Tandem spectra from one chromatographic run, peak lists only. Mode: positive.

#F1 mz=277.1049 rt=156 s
+ <10%: 158.072 177.005 103.028 172.052 218.094 116.082 95.057 170.073 147.030 161.055 177.069 132.058 105.042 | ++ 10-50%: 144.057 146.070 91.023 161.081 | +++ >50%: 120.055

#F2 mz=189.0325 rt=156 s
+ <10%: 143.049 159.041 130.039 159.073 145.061 157.067 174.064 91.024 103.027 | ++ 10-50%: 144.057 158.074 158.037 | +++ >50%: 172.054 173.061

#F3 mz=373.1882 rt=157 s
+ <10%: 337.165 | ++ 10-50%: 194.098 176.087 162.069 137.035 149.072 137.059 195.083 144.057 134.071 135.054 227.113 130.024 138.041 209.098 181.101 | +++ >50%: 177.070 226.127

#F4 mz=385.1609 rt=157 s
+ <10%: 249.111 188.032 293.164 159.077 223.106 144.056 125.999 326.145 186.081 | ++ 10-50%: 156.058 185.078 158.073 157.065 283.095 341.168 213.121 169.045 | +++ >50%: 282.092

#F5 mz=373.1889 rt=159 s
+ <10%: 337.170 162.046 | ++ 10-50%: 226.127 149.072 194.098 137.035 176.086 144.058 137.057 134.071 84.013 195.084 162.068 135.055 209.098 138.042 178.072 | +++ >50%: 177.070

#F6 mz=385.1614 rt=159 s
+ <10%: 250.118 249.106 169.045 115.025 144.056 195.082 125.999 326.144 | ++ 10-50%: 158.073 185.078 157.064 283.096 177.068 341.169 213.120 188.034 | +++ >50%: 282.092 156.058

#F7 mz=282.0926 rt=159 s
+ <10%: 169.077 226.149 172.053 157.066 126.065 146.072 156.062 | ++ 10-50%: 141.077 197.145 242.169 84.049 158.073 265.126 152.120 113.080 112.048 86.066 | +++ >50%: 225.142

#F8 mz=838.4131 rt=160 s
+ <10%: 373.189 466.215 179.060 596.262 209.099 194.097 456.230 195.083 213.068 355.176 | ++ 10-50%: 226.127 310.153 223.055 595.260 244.139 227.112 177.070 | +++ >50%: 838.412

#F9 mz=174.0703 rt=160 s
+ <10%: 145.061 87.982 143.050 172.054 121.992 128.023 103.980 98.975 103.027 | ++ 10-50%: 146.073 144.057 132.051 | +++ >50%: 131.047 130.039

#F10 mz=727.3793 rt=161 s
+ <10%: 208.116 245.141 162.069 241.067 710.368 691.357 178.071 | ++ 10-50%: 227.112 727.379 194.098 195.083 209.099 310.152 176.086 709.368 | +++ >50%: 226.127 244.138 177.070

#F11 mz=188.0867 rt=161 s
+ <10%: 143.048 130.040 174.063 188.088 145.065 157.065 159.077 84.930 | ++ 10-50%: 173.062 144.056 158.074 158.038 | +++ >50%: 172.054

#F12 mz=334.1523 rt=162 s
+ <10%: 158.074 131.048 173.060 277.168 215.066 192.051 84.050 330.111 158.040 175.070 316.137 284.111 | ++ 10-50%: 302.126 191.048 174.069 146.072 188.088 | +++ >50%: 334.153

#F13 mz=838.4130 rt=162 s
+ <10%: 179.062 466.215 110.032 456.227 448.197 374.209 208.117 176.082 214.072 | ++ 10-50%: 226.128 310.151 177.071 223.053 595.257 244.140 373.191 227.113 | +++ >50%: 838.415

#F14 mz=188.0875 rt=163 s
+ <10%: 115.026 143.048 186.035 140.011 118.916 132.055 125.997 174.064 124.989 | ++ 10-50%: 173.061 144.057 158.037 158.074 130.038 145.063 | +++ >50%: 172.054

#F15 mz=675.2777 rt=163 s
+ <10%: 356.181 209.100 162.070 245.142 | ++ 10-50%: 373.188 355.177 244.139 177.070 194.098 227.112 176.086 195.083 337.166 208.115 350.149 374.192 303.073 | +++ >50%: 226.126

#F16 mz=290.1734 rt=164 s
+ <10%: 159.077 189.091 158.039 86.029 144.057 147.077 103.057 | ++ 10-50%: 173.062 174.069 131.047 172.053 | +++ >50%: 188.087 158.073 146.072

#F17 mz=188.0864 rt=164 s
+ <10%: 153.005 130.041 132.054 141.047 145.067 159.078 188.088 159.041 84.927 155.049 160.054 | ++ 10-50%: 173.060 158.073 158.037 144.056 143.048 174.016 | +++ >50%: 172.054

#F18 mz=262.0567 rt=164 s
+ <10%: 172.051 105.042 120.018 109.025 107.021 148.988 185.092 124.997 173.057 202.107 138.965 179.023 190.962 141.045 | ++ 10-50%: 144.077 260.173 188.965 | +++ >50%: 84.997

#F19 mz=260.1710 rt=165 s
+ <10%: 130.976 144.079 71.052 172.053 144.054 99.017 95.056 86.000 219.041 188.963 84.048 123.018 256.002 | ++ 10-50%: 201.092 260.172 | +++ >50%: 84.997

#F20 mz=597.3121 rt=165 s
++ 10-50%: 226.125 225.109 312.144 227.111 310.157 350.147 195.083 244.141 292.147 176.086 351.151 355.166 326.159 137.035 209.100 | +++ >50%: 597.312 354.158 177.070

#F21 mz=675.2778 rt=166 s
+ <10%: 374.189 337.166 177.071 208.115 303.079 352.156 433.086 194.095 356.181 | ++ 10-50%: 226.127 373.188 351.151 355.177 227.123 332.135 176.086 244.137 | +++ >50%: 350.148

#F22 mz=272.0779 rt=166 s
+ <10%: 226.034 198.071 144.057 158.073 175.075 148.997 202.106 99.054 181.063 196.053 | ++ 10-50%: 174.069 98.980 131.047 172.054 173.061 147.077 198.036 | +++ >50%: 146.072

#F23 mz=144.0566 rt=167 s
+ <10%: 130.039 129.030 117.032 102.018 91.024 128.023 95.019 116.031 104.029 106.017 103.980 101.011 | ++ 10-50%: 142.041 115.027 103.025 77.006 105.016 | +++ >50%: 144.056

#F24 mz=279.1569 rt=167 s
+ <10%: 145.064 159.077 234.133 166.063 279.155 95.054 | ++ 10-50%: 173.062 86.065 88.008 172.055 188.124 189.090 144.057 103.025 105.041 | +++ >50%: 188.087 158.074 120.054

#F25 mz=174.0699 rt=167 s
+ <10%: 91.028 131.978 80.961 115.026 104.031 147.047 116.022 128.026 84.929 | ++ 10-50%: 144.057 146.073 160.053 172.053 132.054 117.031 121.995 | +++ >50%: 131.047 130.040

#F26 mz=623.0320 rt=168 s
+ <10%: 541.006 351.950 331.943 350.149 353.947 365.167 269.924 | ++ 10-50%: 477.984 558.014 364.163 393.964 475.989 455.982 413.973 415.964 | +++ >50%: 623.032 540.004

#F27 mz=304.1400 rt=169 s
+ <10%: 188.087 188.050 162.039 158.073 173.063 86.067 273.116 160.052 105.041 135.039 | ++ 10-50%: 272.112 | +++ >50%: 304.140 161.034

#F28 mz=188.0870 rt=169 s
+ <10%: 130.038 117.030 175.041 146.035 145.030 188.086 | ++ 10-50%: 173.061 158.074 158.038 174.033 144.057 143.049 | +++ >50%: 172.055

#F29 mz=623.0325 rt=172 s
+ <10%: 541.007 350.147 351.952 289.930 457.978 291.925 478.982 | ++ 10-50%: 477.984 558.015 364.164 393.963 475.990 455.984 415.965 413.970 331.943 | +++ >50%: 623.031 540.004

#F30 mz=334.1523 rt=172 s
+ <10%: 144.058 287.145 188.090 176.048 177.071 303.124 146.074 274.101 332.138 272.117 120.054 230.101 149.074 | ++ 10-50%: 302.124 192.053 172.053 | +++ >50%: 334.153 191.049

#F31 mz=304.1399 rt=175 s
+ <10%: 273.117 162.036 147.077 162.090 218.098 130.038 105.006 175.072 | ++ 10-50%: 272.111 174.070 131.047 | +++ >50%: 161.035 304.140 146.073

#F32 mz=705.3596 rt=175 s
+ <10%: 395.172 226.126 332.135 366.173 350.147 333.142 | ++ 10-50%: 644.009 365.167 | +++ >50%: 364.164

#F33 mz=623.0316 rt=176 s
+ <10%: 331.942 351.951 457.978 | ++ 10-50%: 477.985 558.015 393.963 475.990 455.982 541.006 413.969 415.966 | +++ >50%: 623.032 540.004

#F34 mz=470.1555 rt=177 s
+ <10%: 333.037 243.118 335.156 468.208 467.190 239.081 219.023 | ++ 10-50%: 181.004 161.999 177.069 163.052 122.041 197.107 351.042 115.988 179.026 91.024 | +++ >50%: 121.038

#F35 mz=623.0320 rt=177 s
+ <10%: 413.974 541.008 331.944 351.950 289.930 478.981 181.002 | ++ 10-50%: 477.985 558.016 393.963 475.991 455.982 415.967 | +++ >50%: 623.031 540.005

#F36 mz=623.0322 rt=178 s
+ <10%: 541.006 351.950 331.944 289.930 478.987 353.944 395.961 457.976 333.938 | ++ 10-50%: 477.984 558.017 393.962 475.988 455.982 413.969 415.967 | +++ >50%: 623.031 540.004

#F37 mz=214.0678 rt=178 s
+ <10%: 144.055 145.036 115.027 214.067 157.066 172.056 187.074 117.033 105.006 169.062 191.017 128.029 | ++ 10-50%: 186.070 158.074 171.047 84.928 168.058 | +++ >50%: 143.049

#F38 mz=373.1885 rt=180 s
+ <10%: 337.166 | ++ 10-50%: 213.048 194.098 137.034 162.069 149.072 176.086 137.058 195.082 134.071 138.041 178.074 84.013 227.112 130.025 135.056 | +++ >50%: 177.070 226.127

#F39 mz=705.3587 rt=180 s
+ <10%: 221.061 | ++ 10-50%: 365.167 332.137 | +++ >50%: 364.164

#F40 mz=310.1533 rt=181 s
+ <10%: 178.074 162.044 110.033 119.058 139.049 107.057 107.020 | ++ 10-50%: 149.072 138.042 135.055 195.081 109.036 163.054 117.043 145.041 121.038 | +++ >50%: 177.070 137.035

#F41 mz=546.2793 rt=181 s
+ <10%: 356.177 374.192 | ++ 10-50%: 355.177 177.070 244.138 373.189 194.098 227.114 176.086 195.082 174.070 337.166 146.073 208.114 172.054 364.163 209.100 | +++ >50%: 226.126

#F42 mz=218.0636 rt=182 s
+ <10%: 173.058 218.063 157.029 154.042 155.039 117.042 145.041 170.039 132.019 143.049 | ++ 10-50%: 144.056 200.051 | +++ >50%: 172.054

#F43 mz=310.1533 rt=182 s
+ <10%: 105.042 | ++ 10-50%: 138.041 195.082 107.058 163.054 119.058 121.037 145.043 139.050 135.058 91.023 172.053 109.038 276.125 178.073 | +++ >50%: 177.070 137.034 149.072

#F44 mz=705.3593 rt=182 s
+ <10%: 355.186 333.144 240.048 403.125 369.210 529.189 595.597 185.074 299.138 350.169 395.163 405.130 | ++ 10-50%: 365.168 332.135 177.072 645.016 | +++ >50%: 644.011 364.166

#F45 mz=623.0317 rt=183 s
+ <10%: 415.966 541.007 331.943 351.949 457.979 289.931 395.959 373.954 | ++ 10-50%: 477.986 558.015 475.991 455.983 393.963 413.971 | +++ >50%: 623.032 540.003

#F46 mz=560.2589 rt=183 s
+ <10%: 162.070 | ++ 10-50%: 177.070 194.098 244.140 373.189 188.049 227.111 195.083 208.115 337.164 236.133 176.085 130.026 209.100 144.057 356.180 | +++ >50%: 226.127 355.178

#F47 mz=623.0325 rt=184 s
+ <10%: 331.943 541.008 351.950 269.923 289.929 373.957 457.977 329.948 | ++ 10-50%: 477.985 558.015 475.990 393.964 413.969 455.983 415.966 | +++ >50%: 623.032 540.004

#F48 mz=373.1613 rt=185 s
+ <10%: 226.125 186.083 176.085 213.046 329.169 194.098 137.032 149.070 158.074 181.067 125.997 130.026 275.107 163.053 | ++ 10-50%: 185.078 177.070 145.061 | +++ >50%: 144.057

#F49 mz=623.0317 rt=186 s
+ <10%: 541.005 415.965 331.944 351.950 559.018 395.964 | ++ 10-50%: 477.984 558.015 475.989 393.964 455.984 413.972 | +++ >50%: 623.032 540.003

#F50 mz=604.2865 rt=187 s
+ <10%: 209.100 162.068 374.192 356.182 | ++ 10-50%: 373.187 355.176 244.139 177.071 172.054 194.098 144.057 176.085 227.114 195.084 208.113 337.165 146.071 | +++ >50%: 226.127

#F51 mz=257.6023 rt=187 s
+ <10%: 245.105 229.069 95.029 | ++ 10-50%: 127.006 144.056 159.036 135.032 170.053 256.089 184.069 158.075 124.991 142.041 186.081 113.079 | +++ >50%: 143.049 185.077 125.998

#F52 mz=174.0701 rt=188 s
+ <10%: 145.064 | ++ 10-50%: 146.072 144.056 132.051 | +++ >50%: 131.047 130.040

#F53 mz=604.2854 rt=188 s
+ <10%: 374.190 232.082 209.101 245.142 | ++ 10-50%: 373.188 355.177 244.138 177.069 194.098 172.055 227.111 208.115 176.087 337.167 144.055 195.083 356.177 | +++ >50%: 226.127

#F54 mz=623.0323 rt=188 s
+ <10%: 415.967 413.971 331.944 541.005 351.951 457.977 269.922 373.954 | ++ 10-50%: 477.986 558.015 475.988 393.963 455.982 | +++ >50%: 623.031 540.005

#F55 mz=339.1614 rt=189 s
+ <10%: 294.137 175.073 292.156 264.121 294.169 339.164 323.173 278.138 287.141 226.109 305.154 | ++ 10-50%: 131.047 322.168 254.103 250.106 147.077 | +++ >50%: 146.072 174.070

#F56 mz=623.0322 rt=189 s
+ <10%: 541.005 351.951 289.929 478.985 559.021 269.922 457.980 353.945 | ++ 10-50%: 477.984 558.016 475.989 455.983 393.963 415.966 413.972 331.944 | +++ >50%: 623.033 540.004

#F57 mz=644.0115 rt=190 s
+ <10%: 195.080 209.097 341.159 162.068 272.078 | ++ 10-50%: 244.138 177.070 176.085 194.098 337.165 227.126 208.116 374.192 356.181 144.056 | +++ >50%: 226.127 373.187 355.177

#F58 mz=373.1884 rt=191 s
+ <10%: 209.097 135.055 355.179 | ++ 10-50%: 162.069 137.034 149.072 195.082 176.085 144.055 137.058 227.111 134.070 138.040 146.072 178.074 | +++ >50%: 177.070 226.126 194.098

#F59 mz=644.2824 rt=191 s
+ <10%: 209.100 356.181 272.078 146.072 305.136 | ++ 10-50%: 355.178 373.189 244.138 177.070 194.098 176.086 208.115 227.113 195.082 144.056 337.165 374.191 | +++ >50%: 226.127

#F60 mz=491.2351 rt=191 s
+ <10%: 227.128 195.082 84.013 178.074 137.035 473.222 181.102 135.056 137.059 248.075 | ++ 10-50%: 194.098 162.069 176.086 149.073 209.098 | +++ >50%: 130.024 177.070 226.127

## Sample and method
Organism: Tricholoma dulciolens
Instrument: impact HD
Sample: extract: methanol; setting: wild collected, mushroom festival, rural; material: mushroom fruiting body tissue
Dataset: Mount Pisgah Mushrooms 2019 Samples
